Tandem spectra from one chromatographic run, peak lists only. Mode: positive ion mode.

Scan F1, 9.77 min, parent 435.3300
98.097 2
98.984 3
138.128 1
153.139 3
351.247 4
376.260 1
390.275 100
417.294 6

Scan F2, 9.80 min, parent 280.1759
89.073 36
99.108 8
123.094 15
139.158 12
145.192 75
146.148 48
149.153 13
151.060 31
152.110 12
155.201 8
169.085 7
179.233 9
189.198 6
195.239 7
197.188 12
205.261 13
206.201 7
208.253 17
239.284 11
245.286 75
246.194 8
264.277 100

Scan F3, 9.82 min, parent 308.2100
83.102 6
114.991 5
138.117 4
151.120 5
152.048 5
156.070 4
168.154 3
179.220 6
194.239 3
224.200 13
226.251 5
227.127 5
238.129 6
245.988 3
250.221 12
263.156 3
266.256 4
271.243 48
272.294 19
290.341 100
291.325 30
299.766 6

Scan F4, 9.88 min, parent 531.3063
373.416 17
410.462 9
411.451 9
415.489 7
419.687 9
429.528 14
433.425 9
455.505 11
457.557 15
467.052 9
470.788 7
471.498 55
485.551 18
487.580 11
493.676 8
495.506 21
496.661 17
498.871 9
513.382 100
514.551 41
522.074 7
522.908 17

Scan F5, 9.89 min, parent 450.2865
102.128 6
123.080 3
135.080 20
162.167 3
181.097 5
209.117 71
211.850 3
225.114 3
231.784 3
260.283 3
265.180 19
268.030 3
289.179 5
293.204 7
303.190 6
366.371 3
376.259 17
377.263 100
379.038 3
387.247 6
450.288 15

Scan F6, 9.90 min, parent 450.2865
278.909 1
373.402 1
377.398 4
387.473 2
390.442 2
391.469 1
392.412 2
404.436 5
405.396 28
418.338 2
431.687 3
433.413 100
434.318 2

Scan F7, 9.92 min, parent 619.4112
138.083 23
153.188 4
210.186 100
211.138 4
239.248 2
255.250 3
353.128 4
369.392 3
480.558 3
507.573 15
525.601 4
529.494 3
543.550 9
545.586 3
559.638 3
561.451 12
574.666 3
583.565 4
585.713 3
587.536 10
601.525 22
602.606 4

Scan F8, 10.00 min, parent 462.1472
197.245 1
249.260 1
293.304 1
332.396 1
361.430 2
387.378 4
388.413 2
398.718 2
399.426 4
403.445 3
405.408 2
406.404 2
411.455 1
417.439 9
418.434 2
426.360 2
427.401 3
429.349 2
430.426 2
444.682 24
445.348 100
446.399 2

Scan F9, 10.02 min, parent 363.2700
139.121 7
147.115 7
149.105 16
209.168 31
247.158 26
261.176 5
265.198 11
289.313 6
290.285 6
291.327 14
303.288 31
305.255 16
307.342 9
317.337 17
319.323 5
321.304 7
327.357 13
331.264 17
344.383 7
345.341 100
346.343 16
348.408 8

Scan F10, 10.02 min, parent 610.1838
91.058 2
149.045 42
167.055 16
221.084 50
223.063 1
225.042 7
239.095 34
266.999 5
268.979 4
281.051 27
285.010 96
299.062 50
326.966 1
339.038 3
341.021 1
344.976 16
355.070 100
359.030 3
373.081 2
400.985 22
415.037 9
418.995 21

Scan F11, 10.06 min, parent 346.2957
123.143 27
127.158 10
150.111 8
151.192 9
165.211 80
170.979 7
189.243 9
204.205 13
222.965 10
273.334 12
286.143 8
287.277 15
288.274 26
290.363 9
298.275 7
299.363 20
300.336 19
303.305 7
304.339 9
310.364 15
314.208 15
329.389 100

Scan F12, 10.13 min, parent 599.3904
159.070 4
184.201 50
184.838 8
202.116 3
210.247 7
216.269 48
298.365 96
302.338 22
303.041 3
385.456 21
459.537 11
467.529 35
499.511 100
512.598 5
523.605 4
539.667 4
541.423 9
554.599 12
565.813 3
567.560 6
581.490 12
582.529 3

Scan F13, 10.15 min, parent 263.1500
99.065 2
113.154 2
135.116 5
141.151 100
149.152 13
151.091 1
167.218 4
179.163 6
189.185 5
191.132 3
205.233 9
216.252 2
218.197 1
222.194 1
231.247 3

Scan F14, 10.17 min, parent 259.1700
95.081 3
137.167 14
149.111 18
175.114 7
187.192 11
188.184 3
189.132 100
189.973 6
201.194 68
203.203 43
204.046 2
213.183 4
215.228 23
216.230 2
217.218 26
218.216 4
223.199 3
227.251 3
231.259 33
232.002 2
241.242 85
242.190 7

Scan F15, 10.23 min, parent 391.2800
113.131 17
149.046 49
167.175 8
237.285 4
261.080 14
279.212 54
288.262 6
289.254 25
290.283 17
292.345 4
306.324 9
307.321 16
316.997 6
331.299 15
333.314 15
335.279 6
345.340 14
355.433 7
359.349 14
361.271 5
373.351 100
374.246 11

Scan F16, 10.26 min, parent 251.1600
123.145 37
147.145 2
149.132 29
151.156 5
154.197 16
155.093 2
167.183 11
175.198 7
177.150 11
180.217 6
181.166 4
187.239 7
191.243 12
193.238 14
194.214 5
195.186 11
205.152 12
209.164 6
215.230 18
219.262 5
221.193 4
233.285 100

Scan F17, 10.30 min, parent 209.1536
109.121 10
121.133 4
138.091 4
139.144 1
153.137 12
154.118 1
167.031 26
181.189 14
191.189 100
191.878 10

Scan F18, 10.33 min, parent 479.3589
102.128 3
103.131 3
106.920 2
109.101 3
149.037 2
161.036 8
163.052 30
165.067 3
179.047 28
189.031 2
193.062 51
245.095 4
273.026 3
308.197 64
367.071 6
369.185 2
374.244 37
388.258 4
392.254 100
402.237 5
423.133 86
447.169 8

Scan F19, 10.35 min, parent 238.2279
109.864 1
120.101 1
126.080 11
126.832 1
135.172 1
138.169 31
139.170 50
154.172 1
166.187 100
167.019 5
168.113 2
178.149 2
181.216 10
182.174 5
192.241 1
194.237 1
196.184 8
196.985 3
219.171 5
220.248 18

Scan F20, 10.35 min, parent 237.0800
107.086 1
109.101 1
116.968 52
119.049 2
121.101 1
134.979 8
135.117 1
137.096 1
152.989 2
153.091 2
163.148 1
167.107 2
177.164 1
179.143 3
181.122 2
195.036 100
195.138 1
209.081 1
219.138 2
219.174 4
237.083 11

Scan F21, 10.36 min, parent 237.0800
119.124 4
135.028 3
137.093 2
138.083 2
139.178 3
140.164 4
149.154 3
153.184 5
154.189 2
161.203 4
177.163 8
178.171 1
181.231 8
191.203 8
195.121 100
195.933 8
201.225 5
219.275 55
220.108 5

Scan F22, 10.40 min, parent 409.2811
123.138 6
137.113 3
140.129 13
179.224 4
195.217 4
237.260 4
309.272 3
325.344 4
333.316 3
335.384 4
336.405 3
347.273 3
349.349 8
353.340 6
363.417 7
364.325 6
373.335 12
374.416 8
377.466 7
379.056 5
391.392 100
392.401 41

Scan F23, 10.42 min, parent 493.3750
380.428 22
381.464 11
392.422 100
393.423 32
394.421 9
433.307 1
448.519 2
457.462 1
461.503 2
474.676 1
475.535 7
476.560 3

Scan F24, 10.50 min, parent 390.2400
223.193 4
288.281 5
289.270 10
305.362 2
306.300 100
307.255 20
333.222 2
334.297 2
362.376 5
371.386 2
372.340 15
373.295 2

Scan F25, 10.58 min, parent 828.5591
224.019 14
285.220 9
436.346 13
546.408 41
596.378 12
629.507 11
643.758 81
688.495 12
730.788 8
741.624 100
743.513 8
750.526 8
761.808 9
765.699 10
782.927 15
784.738 8
785.411 10
793.543 13
796.647 25
810.769 52
811.617 12
819.067 16

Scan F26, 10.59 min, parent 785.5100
199.197 35
208.200 17
392.468 31
393.424 83
394.406 44
559.436 13
600.801 20
686.833 22
697.577 13
698.596 19
700.575 13
725.628 38
727.316 14
733.007 16
740.843 11
750.580 11
753.547 43
766.649 25
767.623 63
768.842 100
774.486 17
777.333 60

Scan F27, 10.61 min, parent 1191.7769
336.376 50
459.469 28
853.867 47
879.401 39
892.651 47
912.234 30
935.564 47
968.935 61
985.420 29
986.656 34
1079.837 40
1098.120 31
1101.731 71
1104.026 30
1104.897 97
1107.046 79
1133.004 66
1133.729 33
1151.370 100
1160.515 44
1174.040 44
1175.149 91

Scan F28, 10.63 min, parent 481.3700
249.231 1
323.275 2
335.351 1
337.328 1
354.178 1
368.684 1
392.443 30
393.437 100
394.434 45
395.358 2
396.312 2
399.272 1
419.457 1
423.361 2
436.652 1
439.306 2
448.253 2
449.502 2
462.550 3
463.568 8
465.701 1

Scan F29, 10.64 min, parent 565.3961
156.180 14
392.424 100
393.063 6
507.665 1
546.914 5
547.579 65
548.559 2

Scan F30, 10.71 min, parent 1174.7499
323.275 27
413.478 45
481.247 34
493.739 26
528.710 20
758.823 34
808.703 31
860.719 29
866.400 19
886.989 28
906.757 60
938.193 17
953.073 16
965.901 27
1006.960 17
1087.948 100
1101.489 20
1106.415 17
1114.576 39
1131.045 37
1135.735 23
1156.948 37

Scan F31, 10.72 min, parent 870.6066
323.368 5
395.099 2
558.424 3
583.596 3
586.540 3
587.529 4
663.921 2
685.832 100
769.827 4
783.869 6
785.781 10
803.734 21
806.766 4
810.354 3
812.402 5
834.772 5
835.798 5
838.757 6
848.391 4
851.471 3
852.789 14
861.434 3

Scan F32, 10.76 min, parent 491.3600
100.112 47
308.197 26
374.244 22
392.254 100
491.354 2

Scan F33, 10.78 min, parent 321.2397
149.153 1
151.130 3
189.176 1
221.197 20
221.995 2
251.216 100
251.947 4
261.285 1
263.326 2
279.328 1
285.300 1
291.275 4
303.267 19

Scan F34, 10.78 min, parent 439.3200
95.987 3
100.034 3
101.134 4
112.859 3
140.143 4
149.059 4
156.139 3
161.902 3
206.181 3
238.296 3
283.067 3
286.829 3
308.197 21
309.200 66
310.203 100
318.214 3
327.077 16
375.248 14
376.250 56
383.138 9
393.257 8
394.260 43

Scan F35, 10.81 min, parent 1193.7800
357.093 38
449.437 32
530.381 39
539.827 37
649.804 54
761.908 72
803.444 48
867.617 48
902.092 49
906.125 37
980.139 70
1009.626 40
1079.632 100
1109.054 30
1111.926 25
1120.524 38
1133.561 36
1135.974 78
1138.324 40
1161.831 28
1165.877 39
1176.034 86

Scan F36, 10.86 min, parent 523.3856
132.130 100
133.110 3
339.654 3
373.359 3
376.462 3
392.448 15
394.469 8
431.510 3
436.527 6
446.225 3
447.465 4
449.522 8
463.386 12
464.841 4
465.484 24
477.510 4
478.493 10
479.402 5
487.546 4
491.460 12
505.436 63
506.345 14

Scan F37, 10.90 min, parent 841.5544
208.207 9
450.431 14
542.567 11
571.989 8
579.611 9
615.542 18
630.699 10
634.792 8
656.133 20
656.820 59
737.524 9
739.578 10
743.933 9
752.636 8
754.824 43
756.570 13
759.657 12
781.516 15
783.689 14
809.763 27
824.080 64
824.929 100

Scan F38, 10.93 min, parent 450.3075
131.014 4
147.080 5
308.197 53
374.244 31
392.254 100
407.663 5
450.305 8

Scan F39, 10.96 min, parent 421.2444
95.086 1
109.101 1
123.080 1
123.117 1
140.143 2
149.060 3
155.010 1
170.141 2
235.119 3
236.127 3
253.129 2
291.194 38
320.185 1
337.188 3
375.252 14
376.259 100
403.283 1

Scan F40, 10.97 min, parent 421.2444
235.234 1
319.261 100
320.325 2
337.274 16
375.357 7
376.368 17
403.375 4
404.466 2

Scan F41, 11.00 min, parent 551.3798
142.143 6
160.143 11
392.367 100
393.011 4
491.406 1
493.527 2
495.517 2
519.414 1
533.486 41
534.449 2

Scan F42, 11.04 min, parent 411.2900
181.136 4
295.337 8
299.346 5
309.330 7
319.397 6
327.305 4
335.230 4
337.409 21
348.402 7
351.231 27
352.097 5
353.351 17
355.376 5
365.447 16
366.396 14
369.334 12
375.428 17
376.431 7
379.386 13
393.414 100
394.365 24
395.229 9

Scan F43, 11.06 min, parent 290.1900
135.138 2
150.166 2
168.210 4
189.139 3
201.259 2
203.219 2
205.135 3
206.167 2
207.179 12
216.210 2
219.207 2
227.247 5
230.291 4
234.218 93
243.276 7
245.244 4
247.266 3
258.275 2
262.318 3
271.235 82
272.277 100
273.225 34

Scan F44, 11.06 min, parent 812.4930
95.086 2
110.021 4
120.966 15
184.073 2
207.998 100
265.253 1
441.236 1
605.550 28
627.533 12
725.504 1

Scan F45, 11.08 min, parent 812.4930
208.040 75
208.786 4
278.794 3
365.226 4
454.423 6
604.813 3
605.857 100
606.877 3
627.725 72
645.905 4
691.448 4
714.808 45
722.757 3
725.686 91
726.647 3
751.898 4
752.607 3
766.636 5
768.706 3
780.638 9
794.837 20
795.821 7

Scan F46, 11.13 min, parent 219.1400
109.133 5
119.087 4
121.069 2
135.099 19
135.917 2
137.156 2
149.090 100
149.931 5
159.088 17
163.182 23
163.975 1
165.190 1
173.174 5
175.194 8
176.098 1
178.103 8
189.167 3
201.227 77
202.260 3
203.196 1

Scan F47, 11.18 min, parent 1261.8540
525.260 59
628.690 26
704.762 42
909.355 32
929.228 23
957.758 26
977.747 76
1003.113 22
1021.035 19
1039.217 52
1049.962 20
1073.579 45
1137.546 41
1168.510 33
1176.774 83
1191.968 25
1199.028 37
1199.642 47
1202.120 20
1204.000 34
1219.492 100
1228.201 41

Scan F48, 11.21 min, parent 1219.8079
565.287 11
614.544 13
704.003 10
760.036 11
868.590 19
885.649 16
886.548 11
907.833 13
920.395 13
934.076 21
935.682 27
949.589 12
963.377 41
1031.767 17
1046.730 28
1079.648 17
1104.697 31
1131.106 42
1133.134 44
1175.952 16
1200.588 17
1201.782 100

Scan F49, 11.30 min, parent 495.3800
102.128 100
103.131 44
104.107 5
104.134 4
140.142 1
149.062 1
327.079 2
383.141 6
439.203 11
495.377 2

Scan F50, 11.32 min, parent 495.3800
377.352 7
389.789 5
392.460 38
393.356 20
394.379 45
405.444 5
407.689 6
419.496 5
421.433 9
432.701 6
433.734 6
435.511 34
437.508 100
439.313 40
450.391 27
451.450 9
459.473 9
463.429 14
465.448 5
477.333 63
478.365 26
483.695 5

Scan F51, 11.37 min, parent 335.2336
123.109 6
179.203 2
195.226 1
197.234 1
219.109 1
221.263 1
233.223 12
249.299 2
265.225 1
277.302 3
303.302 8
307.362 1
317.319 100

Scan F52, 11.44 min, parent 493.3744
273.249 2
375.359 2
378.422 2
388.394 2
392.408 100
393.378 14
394.387 8
399.449 3
416.847 4
420.773 2
430.497 4
433.367 10
434.345 3
435.481 8
447.419 5
448.460 29
457.480 3
458.296 2
461.488 5
475.405 25
476.482 7
485.112 2

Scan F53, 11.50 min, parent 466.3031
235.119 15
236.127 7
253.130 4
262.107 1
263.114 3
291.194 100
319.177 32
320.184 11
337.187 76
375.252 52
421.245 8
466.301 2

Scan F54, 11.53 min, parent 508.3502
223.170 12
319.386 4
379.460 1
392.368 9
393.484 21
396.456 2
420.675 2
421.426 13
445.530 2
448.334 2
450.438 3
452.488 1
463.451 4
489.956 5
491.390 100
492.364 3
499.325 1

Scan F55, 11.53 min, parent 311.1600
109.101 1
123.117 1
133.065 1
135.081 1
149.060 11
149.096 1
161.060 2
161.096 11
173.096 1
177.091 1
189.091 12
222.121 1
223.123 1
254.147 2
255.152 2
275.200 1
282.125 6
283.133 2
283.170 52
293.154 3
293.211 1
311.164 100

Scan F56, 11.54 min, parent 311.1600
149.144 4
161.135 6
165.135 2
177.128 1
183.236 2
189.180 14
197.211 3
221.278 2
222.221 5
238.286 2
239.295 2
252.302 3
254.279 11
255.253 9
265.301 5
269.333 2
279.270 6
283.287 100
284.109 8
292.353 3
293.347 54
294.286 2

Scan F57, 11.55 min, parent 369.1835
95.086 2
105.070 3
109.102 2
135.080 9
140.144 5
149.046 3
149.060 17
149.096 3
163.076 4
169.085 3
175.016 4
177.091 9
179.108 3
219.139 3
227.047 5
257.058 16
285.149 5
309.173 5
313.120 100
327.078 13
327.183 4
336.160 3

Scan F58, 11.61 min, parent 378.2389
102.087 1
193.214 2
210.130 6
211.212 1
266.261 60
267.057 3
276.312 4
277.244 5
292.353 2
294.269 10
295.274 6
302.340 1
315.325 2
318.327 1
319.395 1
320.356 1
322.380 2
332.367 2
333.363 100
359.387 4
360.355 12
361.335 3

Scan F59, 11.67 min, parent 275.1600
135.063 3
137.182 1
149.187 8
153.150 57
154.012 1
169.127 57
169.885 4
193.216 3
205.191 12
205.957 1
214.752 3
233.182 13
233.841 1
245.269 1
247.278 10
257.301 100
258.239 3

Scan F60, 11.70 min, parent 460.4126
140.184 100
141.110 4
209.251 12
287.298 3
328.399 4
349.333 55
350.243 3
374.747 2
379.409 9
383.454 7
397.470 13
399.314 3
400.261 7
404.475 29
414.163 6
415.475 20
416.199 4
417.293 3
424.475 9
428.522 5
443.505 34
445.517 3

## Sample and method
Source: Homo sapiens
MS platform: LTQ Orbitrap Velos
Preparation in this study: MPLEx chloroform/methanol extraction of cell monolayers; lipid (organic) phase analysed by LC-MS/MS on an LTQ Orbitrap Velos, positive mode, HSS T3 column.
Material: primary human airway epithelial cells
Time: 12 h
Treatment: mock infection
Method: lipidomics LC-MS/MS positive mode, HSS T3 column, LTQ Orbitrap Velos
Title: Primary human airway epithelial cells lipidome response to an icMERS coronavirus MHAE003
